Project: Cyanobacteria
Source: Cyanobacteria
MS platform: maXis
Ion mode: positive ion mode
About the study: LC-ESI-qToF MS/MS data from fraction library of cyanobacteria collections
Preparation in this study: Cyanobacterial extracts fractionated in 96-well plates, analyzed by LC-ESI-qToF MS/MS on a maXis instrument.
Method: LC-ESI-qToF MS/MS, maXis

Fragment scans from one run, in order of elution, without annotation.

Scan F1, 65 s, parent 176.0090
146.994 78
146.006 683
137.997 134
137.000 789
134.956 81
117.006 174
116.004 453
114.981 84
109.006 79
107.991 93
106.999 999
101.002 385
98.991 82
97.993 889

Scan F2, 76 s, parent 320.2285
318.210 65
244.989 52
242.244 51
241.990 84
240.986 323
214.021 78
185.013 58
182.978 56
180.984 95
165.978 58
164.969 128
163.978 108
162.972 999
71.973 68

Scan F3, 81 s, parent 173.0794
173.076 388
158.114 96
153.962 98
150.949 156
149.946 88
146.006 801
145.966 135
137.000 512
126.972 96
116.004 325
114.986 107
106.999 384
97.994 999
88.940 92

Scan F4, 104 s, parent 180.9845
168.903 72
149.935 64
144.987 243
141.959 258
140.997 98
134.955 151
114.985 86
109.997 71
105.983 123
103.001 74
102.004 107
101.002 999
97.969 175
79.947 66

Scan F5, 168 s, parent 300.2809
274.127 632
242.105 540
240.983 652
226.116 561
222.907 662
201.017 489
162.974 540
155.003 500
147.951 591
141.139 622
140.141 999
139.038 520
137.054 571
115.073 500

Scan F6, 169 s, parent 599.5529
599.546 999
489.018 100
487.434 127
486.438 100
478.125 89
465.059 89
460.410 260
382.028 95
371.083 104
348.294 129
333.133 102
217.931 106
140.141 123
91.055 125

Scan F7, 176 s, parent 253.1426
253.140 999
251.132 85
239.153 83
226.173 102
209.115 140
194.124 81
193.012 96
187.068 83
179.102 102
165.017 81
158.086 107
153.067 81
149.097 88
137.064 96

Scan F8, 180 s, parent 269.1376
269.135 999
267.158 128
267.115 120
253.137 129
251.126 196
223.092 158
221.117 366
209.153 117
193.120 348
193.080 116
191.142 121
189.087 106
163.075 130
159.079 129

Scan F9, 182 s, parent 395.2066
395.203 999
393.219 140
375.181 78
351.187 124
347.154 69
329.145 66
321.106 69
312.181 72
309.143 85
281.084 121
191.108 72
181.081 68
122.985 69
107.051 65

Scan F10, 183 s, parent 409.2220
409.217 999
407.265 82
407.203 419
391.193 85
389.201 87
345.162 108
335.181 103
309.166 99
237.073 86
231.104 85
212.115 81
195.096 100
179.070 117
122.070 85

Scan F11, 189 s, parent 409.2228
409.219 999
407.205 24
393.226 12
391.210 16
373.200 7
365.193 23
335.188 8
307.148 17
267.160 8
237.075 8
224.130 12
223.129 10
223.092 12
213.099 9

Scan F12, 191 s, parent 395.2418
395.238 999
393.222 479
379.200 120
378.242 59
377.226 64
375.214 119
375.139 59
351.179 64
348.183 66
315.111 124
287.115 57
209.112 63
197.092 81
193.077 65

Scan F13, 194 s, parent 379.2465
379.244 999
377.227 553
377.189 113
319.144 133
264.103 107
229.158 125
226.176 101
224.170 107
210.128 103
205.081 186
203.103 240
181.118 176
181.046 151
121.061 99

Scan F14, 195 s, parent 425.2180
425.213 999
423.201 46
408.203 22
407.200 30
380.172 49
379.170 89
361.211 19
293.137 20
291.154 17
247.128 27
239.124 21
238.077 18
237.072 134
223.128 18

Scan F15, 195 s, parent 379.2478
379.243 999
377.227 440
338.183 72
335.115 67
301.144 87
300.981 79
247.069 66
242.145 66
237.152 77
203.102 339
197.043 66
195.031 70
184.077 69
181.120 152

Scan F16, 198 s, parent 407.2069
405.186 616
389.205 848
377.197 676
373.166 535
365.201 676
361.158 555
337.238 575
335.181 898
329.128 999
305.164 525
305.131 878
179.105 535
165.053 545
145.037 575

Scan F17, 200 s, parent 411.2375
411.233 999
409.218 561
408.204 73
393.222 137
366.194 38
365.192 191
363.183 44
348.182 34
279.146 43
277.143 37
234.113 34
233.114 127
223.127 57
223.091 130

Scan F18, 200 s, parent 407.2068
407.203 999
373.192 103
367.209 107
365.184 140
363.209 114
363.177 141
337.240 152
310.149 96
298.117 122
261.079 133
223.093 153
183.068 105
181.087 114
131.045 96

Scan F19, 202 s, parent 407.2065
407.202 999
405.188 45
404.244 87
391.210 42
373.216 42
365.189 101
277.139 50
239.157 59
235.131 49
223.127 67
223.093 43
221.078 52
207.150 44
195.959 42

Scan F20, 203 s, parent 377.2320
377.230 999
375.211 137
375.179 53
324.046 48
279.099 48
250.082 47
243.100 47
236.135 49
205.084 48
201.088 52
175.003 48
165.089 54
145.070 52
123.044 74

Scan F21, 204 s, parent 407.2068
407.204 999
405.185 30
393.218 35
391.210 35
389.193 23
351.178 25
321.172 26
319.187 23
309.167 25
305.164 29
277.140 42
261.107 25
223.130 35
220.102 25

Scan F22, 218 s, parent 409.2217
409.217 999
407.202 635
393.225 201
389.190 131
363.176 155
351.177 82
334.184 120
307.150 172
265.159 100
223.128 141
221.075 137
209.115 72
149.056 89
137.060 96

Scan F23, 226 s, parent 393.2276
391.211 713
375.210 589
349.200 534
347.178 999
331.220 447
325.070 281
318.194 253
313.174 474
301.216 258
249.146 585
235.127 253
205.079 493
194.126 419
191.085 281

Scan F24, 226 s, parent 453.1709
453.167 999
392.694 115
376.172 99
375.232 103
335.163 109
329.206 91
308.143 87
269.124 105
249.141 91
239.158 155
205.871 95
166.958 89
157.112 87
123.077 97

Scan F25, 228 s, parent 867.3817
455.167 99
454.163 223
453.228 95
453.165 999
451.230 93
438.200 141
437.188 122
375.177 114
343.131 91
340.327 107
281.167 99
268.967 116
209.075 97
149.128 95

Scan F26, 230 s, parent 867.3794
801.396 37
456.167 63
455.161 166
454.168 269
453.166 999
452.851 40
439.203 39
438.193 45
437.189 90
408.356 38
399.941 37
377.262 37
272.087 47
235.101 43

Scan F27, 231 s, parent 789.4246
441.199 53
439.204 75
438.195 211
437.191 999
421.201 52
417.183 52
393.211 59
379.213 54
378.225 103
377.230 198
376.217 66
375.207 59
347.210 52
279.155 48

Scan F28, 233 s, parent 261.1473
261.145 999
259.129 204
253.984 62
233.153 87
228.054 63
227.123 89
213.152 78
210.105 67
206.120 80
205.123 75
177.065 66
175.087 61
156.041 64
137.095 79

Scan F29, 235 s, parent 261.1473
261.143 999
259.279 60
259.126 143
233.154 69
217.177 59
205.121 70
197.136 71
193.083 60
189.097 78
185.094 57
162.971 145
134.963 60
132.059 64
130.099 62

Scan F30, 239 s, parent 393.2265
393.222 999
391.212 312
349.204 130
348.215 79
348.188 135
347.221 81
347.179 265
331.222 73
309.171 73
296.154 72
287.165 84
241.174 85
205.084 218
153.089 78

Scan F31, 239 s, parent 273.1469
273.144 999
271.134 129
263.144 101
227.168 120
227.123 92
197.100 111
187.090 115
185.132 90
172.087 101
145.097 194
135.079 104
133.056 102
123.047 138
119.081 93

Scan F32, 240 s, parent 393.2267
393.223 999
391.207 314
375.208 155
348.185 75
347.184 239
345.162 58
323.255 67
321.155 70
309.172 89
305.171 187
205.083 180
199.072 65
155.101 63
152.081 60

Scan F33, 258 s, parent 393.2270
393.224 999
391.205 43
376.217 37
375.214 65
348.187 71
347.181 204
318.177 98
317.170 48
305.172 37
291.155 127
251.124 49
224.133 39
223.129 344
205.082 137

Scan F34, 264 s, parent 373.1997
373.197 999
371.244 176
320.235 165
319.219 183
317.174 165
313.030 172
277.218 225
273.208 225
231.169 229
214.169 169
193.132 169
181.081 172
147.115 179
135.084 169

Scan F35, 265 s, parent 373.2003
373.196 999
371.185 143
370.742 98
329.889 108
295.253 106
295.191 102
289.175 143
283.126 112
275.189 104
273.191 118
253.141 98
247.135 108
207.095 98
142.070 102

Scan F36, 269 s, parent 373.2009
373.198 999
371.176 52
327.152 83
291.201 61
290.176 52
223.136 54
193.132 58
165.092 57
159.109 50
158.946 54
139.071 52
137.104 59
131.084 55
110.077 58

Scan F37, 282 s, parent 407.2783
407.275 999
405.260 111
405.216 154
375.220 137
357.228 106
349.134 102
333.070 93
329.091 106
278.148 93
249.139 167
237.135 87
195.125 91
194.096 97
193.091 93

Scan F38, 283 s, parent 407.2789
407.275 999
405.266 59
405.216 159
325.142 56
322.163 51
321.206 55
303.147 59
295.191 46
290.881 46
251.159 48
235.121 47
233.093 45
223.109 44
157.067 44

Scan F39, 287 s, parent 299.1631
299.160 999
297.158 42
279.019 52
257.238 52
255.209 76
251.125 40
237.062 44
233.192 39
222.009 55
213.160 59
164.923 47
162.972 40
147.103 39
136.129 46

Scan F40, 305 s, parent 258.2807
258.279 999
256.263 90
244.101 72
239.151 67
219.109 69
219.009 72
217.163 69
215.137 100
212.139 69
200.936 68
187.109 73
179.961 98
147.113 68
145.109 69

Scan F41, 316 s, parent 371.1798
318.104 674
290.175 627
289.282 732
289.178 685
286.149 859
213.148 790
203.073 674
196.098 651
187.149 581
181.084 639
163.121 581
155.111 616
153.091 999
107.049 569

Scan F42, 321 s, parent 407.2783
407.275 999
398.157 65
393.172 65
368.141 100
351.144 84
346.013 64
337.167 73
323.162 65
279.155 58
279.129 56
277.102 60
239.147 62
193.080 65
92.905 73

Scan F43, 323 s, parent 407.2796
407.275 999
368.130 72
363.197 72
330.863 74
311.117 72
302.676 90
298.105 86
293.085 79
277.114 74
268.955 97
257.846 82
212.103 107
165.056 71
145.056 72

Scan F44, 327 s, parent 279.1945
279.191 999
277.175 46
258.080 39
255.983 39
244.853 41
233.152 83
191.143 165
185.097 40
175.110 74
173.128 149
157.099 41
135.116 43
131.086 52
121.065 42

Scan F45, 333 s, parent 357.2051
357.201 999
355.284 92
355.195 110
343.227 66
342.170 63
309.182 68
289.905 64
288.919 97
280.190 80
267.800 62
234.068 61
210.997 64
201.146 63
105.071 67

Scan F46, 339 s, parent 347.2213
347.218 999
345.201 234
345.089 91
304.166 62
264.058 64
252.894 68
249.179 72
247.204 68
241.164 65
174.140 67
149.130 68
141.066 68
129.052 82
109.064 75

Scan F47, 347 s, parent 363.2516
363.248 999
361.233 330
345.194 55
322.213 67
303.223 50
297.182 80
296.711 61
241.748 59
234.159 51
215.186 51
183.033 52
161.103 64
119.083 62
105.067 58

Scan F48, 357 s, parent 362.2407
360.222 999
359.214 720
359.186 306
346.244 290
345.129 333
329.290 258
263.130 285
217.018 258
185.137 279
159.127 263
155.001 301
153.017 269
143.085 258
113.085 247

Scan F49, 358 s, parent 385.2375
385.234 999
383.323 17
383.217 35
374.057 17
326.221 40
325.214 41
321.207 16
318.935 16
311.040 16
301.099 17
283.227 23
187.016 18
183.136 16
173.130 16

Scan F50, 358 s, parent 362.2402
362.238 999
360.219 858
359.219 374
320.893 174
285.222 309
269.190 233
247.173 189
215.941 174
199.111 218
194.129 174
190.074 174
147.079 171
132.073 167
121.098 207

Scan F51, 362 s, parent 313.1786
313.178 999
311.176 79
311.153 83
293.222 58
281.255 58
235.163 59
215.140 59
203.102 63
183.080 76
174.143 61
174.067 74
173.128 69
165.125 61
149.089 69

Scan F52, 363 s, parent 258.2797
258.278 999
256.299 792
252.031 60
248.147 62
208.180 59
207.175 59
189.156 67
176.047 75
163.106 60
157.020 53
152.113 59
151.057 54
121.098 53
118.953 63

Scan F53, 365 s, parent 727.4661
727.457 999
724.414 125
660.702 95
648.927 68
641.349 69
531.028 69
528.157 79
375.193 95
361.227 93
359.218 120
355.193 71
335.123 76
309.137 71
186.122 79

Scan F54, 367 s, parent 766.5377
766.528 999
747.257 285
673.884 304
522.846 285
507.814 285
481.063 310
301.155 285
295.086 279
291.218 304
276.200 310
220.936 478
149.096 329
135.116 310
133.083 304

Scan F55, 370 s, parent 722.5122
722.508 999
719.344 222
705.484 305
598.859 188
556.450 217
499.274 242
425.189 196
409.153 192
393.204 217
331.196 268
302.146 213
226.949 196
177.107 201
161.101 234

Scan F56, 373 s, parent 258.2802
258.277 999
256.297 165
256.261 187
256.098 83
242.157 83
241.962 86
239.147 89
208.188 81
203.036 81
202.005 79
187.092 77
160.924 84
150.021 81
137.937 84

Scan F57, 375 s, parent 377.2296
377.225 189
375.245 140
375.205 112
343.224 77
302.141 242
301.139 999
300.933 78
278.118 78
249.150 190
221.113 76
191.101 189
185.129 88
157.104 85
86.954 77

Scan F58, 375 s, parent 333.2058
333.201 999
317.208 98
291.224 94
291.190 93
287.164 294
274.146 175
273.144 885
245.152 140
232.140 485
231.132 152
207.100 94
195.097 138
192.112 110
191.100 139

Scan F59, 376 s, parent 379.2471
377.229 298
360.231 83
329.240 104
303.151 66
302.144 173
301.140 999
301.033 61
299.320 70
291.153 135
263.160 117
248.166 61
191.101 210
147.078 103
133.065 71

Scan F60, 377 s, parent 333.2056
333.203 434
289.179 86
274.148 135
273.146 999
264.130 99
259.165 81
258.272 78
247.131 139
235.129 81
232.141 108
231.132 110
207.098 97
206.125 115
205.120 85

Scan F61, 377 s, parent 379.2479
379.245 999
377.229 243
361.234 109
359.215 104
345.233 121
330.248 136
329.242 96
305.171 92
302.143 183
301.140 815
291.157 536
249.145 133
236.136 92
191.104 306

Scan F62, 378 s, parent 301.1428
301.140 999
291.092 29
264.123 43
258.274 76
245.079 56
240.241 29
237.123 36
227.174 31
223.110 93
169.087 33
147.117 31
145.069 29
129.984 30
127.970 34

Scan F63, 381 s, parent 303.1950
303.192 999
301.141 101
273.185 14
258.281 15
228.177 20
225.106 15
224.971 16
223.109 41
216.916 15
209.122 14
185.159 19
172.105 15
157.084 15
145.065 14

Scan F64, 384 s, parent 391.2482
391.245 999
374.246 82
353.143 56
347.232 62
323.200 68
317.169 58
313.181 64
275.156 60
251.197 60
216.907 62
210.018 66
164.101 72
149.043 60
111.004 64

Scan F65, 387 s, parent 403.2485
403.243 999
401.225 174
364.183 83
361.162 78
342.247 100
318.881 95
303.091 86
296.160 79
243.078 81
236.982 81
221.120 78
192.891 93
133.097 90
97.102 93

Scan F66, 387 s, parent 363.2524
363.248 999
361.233 481
361.064 107
359.232 118
321.203 150
319.151 112
278.892 122
277.027 107
269.059 95
250.097 135
248.953 97
237.148 116
197.133 101
179.944 95

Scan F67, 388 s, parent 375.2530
375.250 999
373.234 98
360.227 98
331.185 90
316.887 75
307.201 85
295.229 81
279.155 100
275.158 134
234.166 75
208.096 79
154.058 75
143.075 79
59.923 82

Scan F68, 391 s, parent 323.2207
323.218 999
321.230 41
321.204 128
291.232 33
289.209 29
287.200 25
286.313 24
277.216 37
275.204 44
229.128 28
197.075 146
179.147 28
161.129 31
106.074 25

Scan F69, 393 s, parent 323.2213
323.218 999
321.242 27
321.203 50
283.123 26
275.202 45
263.160 27
197.077 87
185.133 48
180.071 61
171.061 62
143.974 26
132.039 29
117.070 26
107.088 29

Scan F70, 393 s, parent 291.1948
291.191 999
289.175 69
259.201 66
218.205 34
216.093 40
200.146 38
161.137 38
149.016 33
147.117 41
145.102 35
135.115 37
130.072 43
105.067 32
91.057 36

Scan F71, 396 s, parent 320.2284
320.225 480
289.150 384
278.228 378
277.213 307
251.251 301
212.109 282
207.173 295
197.076 999
192.881 333
186.845 288
177.171 301
175.150 295
138.024 339
129.073 467

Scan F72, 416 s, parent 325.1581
325.155 999
323.214 113
323.143 77
295.282 112
294.277 87
287.326 80
286.307 172
280.907 89
279.202 81
221.114 77
155.103 77
153.131 89
151.111 101
143.087 67

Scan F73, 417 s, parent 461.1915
461.196 258
442.304 81
391.213 88
358.119 171
357.118 447
356.116 999
323.200 79
305.074 78
255.061 84
221.116 81
220.132 74
204.099 84
197.129 76
133.028 101

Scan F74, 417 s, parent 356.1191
354.281 173
341.207 390
319.223 224
304.233 281
285.180 183
273.145 295
233.112 498
221.119 176
220.927 224
207.132 190
193.081 999
148.126 169
147.113 169
109.066 180

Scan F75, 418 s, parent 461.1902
461.188 220
399.194 91
384.108 108
358.117 199
357.117 307
356.116 999
307.159 106
257.265 99
231.096 93
222.791 95
205.078 95
195.947 91
161.091 102
151.105 95

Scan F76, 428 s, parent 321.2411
321.238 999
319.192 224
305.245 107
283.223 81
277.207 71
273.187 83
257.195 127
255.173 85
214.078 77
161.129 126
145.099 67
133.098 119
111.081 146
111.039 78

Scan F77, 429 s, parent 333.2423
333.238 999
331.196 113
331.171 94
331.093 94
317.225 60
315.196 54
297.181 60
275.156 61
257.249 62
233.117 68
194.087 60
193.081 273
161.144 54
107.084 56

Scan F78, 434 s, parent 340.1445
321.237 91
306.165 80
294.213 288
293.209 999
275.203 98
260.933 80
249.148 88
215.870 84
189.101 85
188.117 82
177.123 85
148.848 80
147.105 82
105.069 79

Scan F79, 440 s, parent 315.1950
315.191 999
313.208 121
313.173 92
289.688 58
280.164 55
245.146 62
239.102 176
229.181 92
191.215 57
183.134 77
171.127 67
159.081 57
155.043 74
134.068 62

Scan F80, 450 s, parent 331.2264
331.223 999
329.248 113
283.203 55
272.899 31
266.205 31
213.125 45
199.114 41
195.115 28
185.129 35
174.133 42
155.088 30
149.135 32
143.085 44
121.103 28

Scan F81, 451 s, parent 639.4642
345.223 44
344.227 200
343.224 999
332.230 39
331.222 94
320.227 108
319.224 421

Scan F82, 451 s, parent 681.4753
678.448 47
385.238 56
363.237 78
362.238 251
361.234 999
360.197 47
359.194 138
344.226 219
343.223 941
331.222 65
320.232 58
319.226 228
317.204 56
226.948 44

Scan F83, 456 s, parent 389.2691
389.265 999
387.248 139
387.086 59
350.720 38
305.257 36
285.174 35
267.162 53
241.121 40
235.121 44
165.127 36
158.106 40
156.083 41
141.954 36
110.064 36

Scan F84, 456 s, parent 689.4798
370.243 41
369.237 115
367.221 78
345.229 32
344.226 251
343.223 999
310.218 47
309.217 87

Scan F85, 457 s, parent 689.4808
370.243 82
369.239 169
368.229 30
367.225 41
345.231 61
344.226 302
343.222 999
310.226 57
309.219 68

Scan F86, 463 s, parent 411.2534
411.251 898
409.224 174
394.246 208
393.242 246
365.206 999
347.252 244
342.208 190
324.203 341
323.198 189
284.174 184
283.164 294
244.135 310
243.133 154
203.104 157

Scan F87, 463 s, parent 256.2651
256.262 999
241.272 44
213.892 43
212.019 42
193.085 44
191.118 44
188.155 44
186.178 40
173.180 40
158.154 43
116.970 39
111.092 45
95.104 45
88.075 40

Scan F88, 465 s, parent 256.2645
256.262 999
243.031 54
240.139 61
190.164 71
189.164 59
159.119 78
144.139 53
139.111 53
133.106 76
125.097 51
109.097 64
97.100 53
95.091 65
47.914 56

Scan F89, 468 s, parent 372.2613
372.261 693
329.203 283
294.208 328
293.208 272
288.203 473
249.145 999
248.170 280
247.172 306
237.150 332
185.129 294
181.099 291
147.081 339
129.069 320
119.084 328

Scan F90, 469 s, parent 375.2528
375.250 999
373.258 122
329.208 218
328.193 102
317.211 111
289.172 154
288.209 213
264.164 132
263.159 110
251.158 108
250.143 108
249.141 453
248.172 277
189.156 102

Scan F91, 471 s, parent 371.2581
371.256 999
369.240 369
326.227 63
309.220 84
307.208 76
293.202 97
258.137 79
234.141 66
229.155 73
201.130 91
177.121 84
143.085 109
133.101 88
117.070 69
